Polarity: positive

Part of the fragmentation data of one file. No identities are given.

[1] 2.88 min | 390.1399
**tall (33-100%)** 390.1404

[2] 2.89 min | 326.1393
**tall (33-100%)** 326.1394

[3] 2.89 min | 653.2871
**tall (33-100%)** 653.2869

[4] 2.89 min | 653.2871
**tall (33-100%)** 328.1556 / 265.0870 / 297.1132
**medium (8-33%)** 237.0919
**short (0-8%)** 233.0620

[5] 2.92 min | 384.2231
**tall (33-100%)** 384.2230

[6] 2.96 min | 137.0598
**tall (33-100%)** 137.0598

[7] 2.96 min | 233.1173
**tall (33-100%)** 233.1173

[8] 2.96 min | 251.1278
**tall (33-100%)** 251.1278

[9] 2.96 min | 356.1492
**tall (33-100%)** 356.1493

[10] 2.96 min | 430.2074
**tall (33-100%)** 430.2075

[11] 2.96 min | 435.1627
**tall (33-100%)** 435.1627

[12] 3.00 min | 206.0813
**tall (33-100%)** 206.0814

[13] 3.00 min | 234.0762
**tall (33-100%)** 234.0763

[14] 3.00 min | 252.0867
**tall (33-100%)** 252.0869

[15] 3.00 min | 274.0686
**tall (33-100%)** 274.0688

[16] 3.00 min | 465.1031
**tall (33-100%)** 465.1032

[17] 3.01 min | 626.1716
**tall (33-100%)** 626.1715

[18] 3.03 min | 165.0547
**tall (33-100%)** 165.0547
**short (0-8%)** 161.0598

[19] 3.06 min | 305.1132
**tall (33-100%)** 305.1132

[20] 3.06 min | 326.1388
**tall (33-100%)** 326.1387

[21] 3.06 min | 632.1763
**tall (33-100%)** 632.1764

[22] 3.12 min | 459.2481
**tall (33-100%)** 459.2468

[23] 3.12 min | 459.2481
**tall (33-100%)** 118.0864
**short (0-8%)** 96.8348

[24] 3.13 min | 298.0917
**tall (33-100%)** 298.0915

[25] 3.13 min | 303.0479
**tall (33-100%)** 303.0473

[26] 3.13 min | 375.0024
**tall (33-100%)** 375.0024

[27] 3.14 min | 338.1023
**tall (33-100%)** 338.1021

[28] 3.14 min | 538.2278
**tall (33-100%)** 538.2277

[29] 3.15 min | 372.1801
**tall (33-100%)** 372.1802

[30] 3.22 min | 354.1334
**tall (33-100%)** 354.1331

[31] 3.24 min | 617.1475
**tall (33-100%)** 617.1475

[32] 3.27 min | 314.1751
**tall (33-100%)** 314.1751

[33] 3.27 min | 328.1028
**tall (33-100%)** 328.1028

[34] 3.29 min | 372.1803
**tall (33-100%)** 372.1805

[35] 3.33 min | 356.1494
**tall (33-100%)** 356.1492

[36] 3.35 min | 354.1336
**tall (33-100%)** 354.1336

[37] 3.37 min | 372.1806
**tall (33-100%)** 372.1806

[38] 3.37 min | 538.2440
**tall (33-100%)** 538.2438

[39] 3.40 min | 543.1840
**tall (33-100%)** 543.1841

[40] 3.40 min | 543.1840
**tall (33-100%)** 543.1842
**medium (8-33%)** 96.8369
**short (0-8%)** 353.6422 / 92.2001 / 253.5170 / 74.1500 / 248.3435 / 206.8177 / 61.4065 / 120.3653 / 84.2222 / 224.9974
